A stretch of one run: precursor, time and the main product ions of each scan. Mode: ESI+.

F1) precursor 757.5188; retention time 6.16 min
757.5185 100
133.0945 2
610.3996 2
89.0658 1
177.1240 1
610.9003 1
166.1015 1
657.4050 1

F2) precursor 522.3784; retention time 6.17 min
133.0975 100
89.0679 75
147.0932 42
177.1273 41
481.3024 35
519.3436 29
437.2731 29
519.8448 27
191.1228 23
393.2424 21
349.2131 20
144.0891 17
102.0767 17
124.0913 17
495.2990 16
173.1109 13
305.1827 12
87.0521 11
520.3459 11
259.2276 11
166.1046 10
221.1582 10

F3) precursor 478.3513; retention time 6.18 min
89.0679 100
133.0973 99
147.0932 90
191.1236 40
177.1270 39
437.2725 38
475.3134 36
349.2122 30
393.2414 30
475.8145 29
173.1113 25
305.1837 24
124.0912 19
451.2678 18
259.2275 18
102.0761 18
261.1525 14
148.0968 13
421.2566 13
87.0512 13
233.0891 12
80.0619 11

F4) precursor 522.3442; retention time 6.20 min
522.3405 100
133.0944 11
89.0657 8
481.2913 6
177.1232 5
437.2620 4
147.0901 4
393.2343 4
519.3326 4
349.2057 3
495.2861 3
519.8345 3
144.0860 2
451.2583 2
305.1762 2
166.1001 2
191.1190 2
87.0495 1
124.0885 1
173.1073 1
221.1529 1
482.2977 1

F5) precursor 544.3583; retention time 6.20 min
544.3548 100
133.0943 9
89.0654 6
177.1234 5
525.3195 5
481.2911 5
437.2621 3
393.2354 3
144.0860 3
539.3162 2
349.2053 2
541.3467 2
147.0893 2
541.8502 2
166.1003 2
495.2861 2
124.0890 1
102.0741 1
191.1186 1
259.2222 1
526.3250 1
482.2962 1

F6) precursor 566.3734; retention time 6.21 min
566.3694 100
133.0945 8
89.0658 5
525.3201 4
177.1225 4
481.2910 4
437.2626 3
144.0861 3
563.3634 2
393.2337 2
563.8640 2
539.3162 2
147.0895 2
166.1007 2
294.2214 1
349.2041 1
221.1528 1
564.3618 1
495.2876 1
188.1147 1
526.3259 1
124.0880 1

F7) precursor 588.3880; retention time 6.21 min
588.3835 100
133.0942 8
89.0657 6
177.1231 5
525.3215 4
569.3484 4
144.0861 3
481.2909 3
166.1007 3
585.3745 2
437.2638 2
393.2335 2
583.3442 2
316.2060 2
585.8769 2
349.2041 2
539.3173 1
495.2875 1
221.1525 1
147.0901 1
188.1154 1
570.3503 1

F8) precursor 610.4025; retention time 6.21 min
610.3980 100
133.0946 7
89.0656 5
177.1232 5
144.0857 4
569.3497 4
525.3214 3
481.2909 3
166.1005 3
437.2638 2
607.3898 2
393.2348 2
583.3448 2
607.8912 1
188.1152 1
221.1529 1
539.3165 1
147.0900 1
316.2048 1
349.2054 1
570.3511 1
608.3895 1

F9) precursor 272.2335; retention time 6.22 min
90.0589 100
95.0898 25
109.1058 13
81.0737 8
71.0890 5
85.1048 5
183.1812 4
91.0617 3
67.0576 3
123.1219 3
83.0889 2

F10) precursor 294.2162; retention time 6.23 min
294.2153 100
267.1948 26
223.1460 17
112.0417 16
266.1911 16
226.2624 13
285.2023 10
284.2015 10
241.1590 8
90.0603 7

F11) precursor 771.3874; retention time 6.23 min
771.3873 100
671.4515 4
670.4490 3
669.4450 2
133.0913 1
277.2288 1
672.4559 1
233.2003 1
89.0639 1
177.1200 1

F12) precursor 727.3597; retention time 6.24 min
727.3598 100
133.0913 4
277.2289 3
627.4236 2
233.1999 2
177.1190 2
313.2864 2
625.4172 1
626.4196 1
647.4594 1
89.0643 1
165.0978 1
321.2556 1
607.4066 1
121.0697 1
535.3315 1
147.0877 1
648.4603 1
209.1249 1
278.2298 1

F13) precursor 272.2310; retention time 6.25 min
90.0580 100
95.0887 26
109.1047 13
81.0726 9
85.1041 5
71.0884 5
67.0570 4
91.0607 3
123.1213 3
83.0885 2
183.1799 2

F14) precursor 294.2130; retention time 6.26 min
294.2125 100
112.0398 24
266.1863 7
284.2006 6
267.1883 6
285.2018 5
224.1485 5
223.1449 3
276.1986 3
264.1718 3
226.1551 3
115.0138 2
241.1537 2
283.1897 2
285.1727 2
225.1555 2
270.1823 2
128.0046 2

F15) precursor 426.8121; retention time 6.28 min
310.1765 100
266.1852 89
284.1964 70
328.1870 59
90.0576 36
302.2086 27
267.1901 18
223.1429 18
311.1799 17
285.2001 15
241.1518 14
329.1912 10
399.2261 9
272.2269 8
259.1655 7
252.2742 6
225.1593 6
243.1696 4
224.1450 4
346.1980 4
303.2077 3
320.2165 3

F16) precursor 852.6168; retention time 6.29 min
581.3967 100
316.1936 88
757.4873 56
582.4005 36
311.1344 34
310.1768 23
758.4915 22
328.1875 18
399.2275 10
583.4019 7
752.5314 6
537.4054 6
312.1367 4
759.4922 4
493.4167 4
753.5349 4
311.1800 3
329.1897 3
254.2184 3
511.4253 3
284.1967 2
272.2285 2

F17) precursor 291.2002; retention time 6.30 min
266.1832 100
284.1931 72
223.1408 33
241.1517 22
267.1887 13
285.1973 13
128.0037 13
259.1613 12
112.0388 12
254.2167 11
81.9984 10
264.1693 9
282.1817 8
90.0566 8
146.0142 7
225.1555 7
142.9939 7
109.9922 7
217.0512 5
95.0890 5
243.1661 5
284.1536 5

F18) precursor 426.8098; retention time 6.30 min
310.1737 100
266.1839 82
284.1945 79
328.1851 64
90.0563 35
302.2055 29
267.1877 18
223.1397 16
241.1500 15
311.1755 15
285.1971 12
329.1875 12
399.2240 10
272.2289 8
259.1618 8
225.1548 7
346.1941 7
243.1682 5
136.9228 4
252.2720 4
109.1027 4
305.1140 4

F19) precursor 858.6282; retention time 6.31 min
316.1912 100
317.1948 17
758.4868 4

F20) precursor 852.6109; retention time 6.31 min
316.1913 100
581.3917 76
757.4820 63
311.1318 57
582.3948 27
758.4870 23
310.1737 16
328.1847 12
312.1341 7
399.2227 7
537.4022 6
752.5250 6
583.3990 5
759.4882 5
753.5290 4
272.2274 3
294.2095 3
493.4123 3
329.1904 3
311.1773 3
313.1292 3
317.1930 2

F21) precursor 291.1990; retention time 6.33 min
266.1823 100
284.1907 71
223.1407 28
241.1522 25
81.9977 20
264.1656 15
267.1877 13
254.2127 12
259.1585 10
112.0371 9
243.1638 9
285.1964 8
109.9951 8
239.1354 8
95.0881 7
225.1578 7
128.0023 5
221.1219 5
217.0523 5
277.1706 4
90.0559 4
115.0082 4

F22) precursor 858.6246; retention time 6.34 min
316.1898 100
317.1932 16
758.4807 7
311.1301 4
759.4822 2
757.4771 2
587.4068 2
318.1953 2

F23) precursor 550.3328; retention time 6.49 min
550.3345 100
547.3555 6
548.3601 5
500.2936 5
277.2159 4
311.1247 4
287.1424 4
393.2103 3
535.3192 3
536.3353 3

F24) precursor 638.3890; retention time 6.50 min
638.3854 100
311.1291 12
635.3799 7
89.0623 7
142.9398 6
635.0427 5

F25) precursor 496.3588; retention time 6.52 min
184.0804 100
104.1110 22
493.3326 16
496.3580 14
494.3342 9
125.0048 7
185.0836 7
86.0996 6
478.3494 6
407.2200 5
133.0908 5
451.2479 4
313.2887 4
89.0624 4
233.1983 3
165.1002 3
105.1157 3
121.0682 3
166.0694 2
177.1201 2
277.2255 2
314.2849 2

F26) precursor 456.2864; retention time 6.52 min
456.2858 100
313.2861 11
121.0697 10
453.2769 8
453.7853 7
133.0924 6
454.2812 5
147.0874 4
407.2156 4
155.0734 4
277.2283 3
311.1380 3
233.2001 3
451.2546 3
89.0646 3
243.1296 3
91.0582 2
155.0178 2
282.2877 2
366.2757 2
271.1610 2
331.1898 2

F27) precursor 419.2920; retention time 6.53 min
419.2928 100
121.0691 64
341.2789 34
89.0634 26
177.1192 19
133.0924 17
233.1995 14
277.2281 13
165.0956 13
287.1603 10
91.0587 10
93.0748 10
407.2191 10
233.0747 9
147.0846 8
243.1349 7
363.1988 7

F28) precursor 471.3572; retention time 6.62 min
233.2032 100
121.0717 97
165.1004 57
277.2318 54
133.0936 40
89.0650 38
147.0889 36
234.2066 19
209.1291 14
278.2354 12
149.1045 11
359.2263 11
177.1256 10
122.0754 10
93.0755 8
135.0880 7
163.1208 7
166.1039 6
119.0558 6
119.0920 5
150.0762 5
159.1261 5

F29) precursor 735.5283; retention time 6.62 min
277.2318 100
133.0935 90
233.2033 81
89.0650 45
177.1223 38
165.1005 26
278.2354 21
121.0717 21
147.0889 21
234.2067 15
259.2203 12
321.2602 12
149.1046 11
131.0778 10
175.1066 10
87.0493 9
209.1291 9
191.1175 8
221.1506 7
134.0970 6
735.5278 6
303.2487 5

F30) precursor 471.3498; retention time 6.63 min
233.1994 100
121.0697 98
165.0977 58
277.2268 55
89.0637 43
133.0914 42
147.0864 36
234.2029 19
209.1257 13
278.2308 12
359.2201 12
149.1019 12
177.1222 11
122.0732 10
93.0739 9
163.1184 7
166.1013 7
135.0864 7
119.0543 6
119.0903 5
150.0742 5
148.0893 5

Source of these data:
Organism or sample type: Homo sapiens
Instrument: maXis
Preparation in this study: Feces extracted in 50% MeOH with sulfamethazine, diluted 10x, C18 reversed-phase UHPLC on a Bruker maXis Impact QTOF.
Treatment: with buffer
Clinical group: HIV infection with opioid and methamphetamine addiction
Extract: 50% methanol
Material: feces
Method: C18 RP-UHPLC, Bruker maXis Impact
Data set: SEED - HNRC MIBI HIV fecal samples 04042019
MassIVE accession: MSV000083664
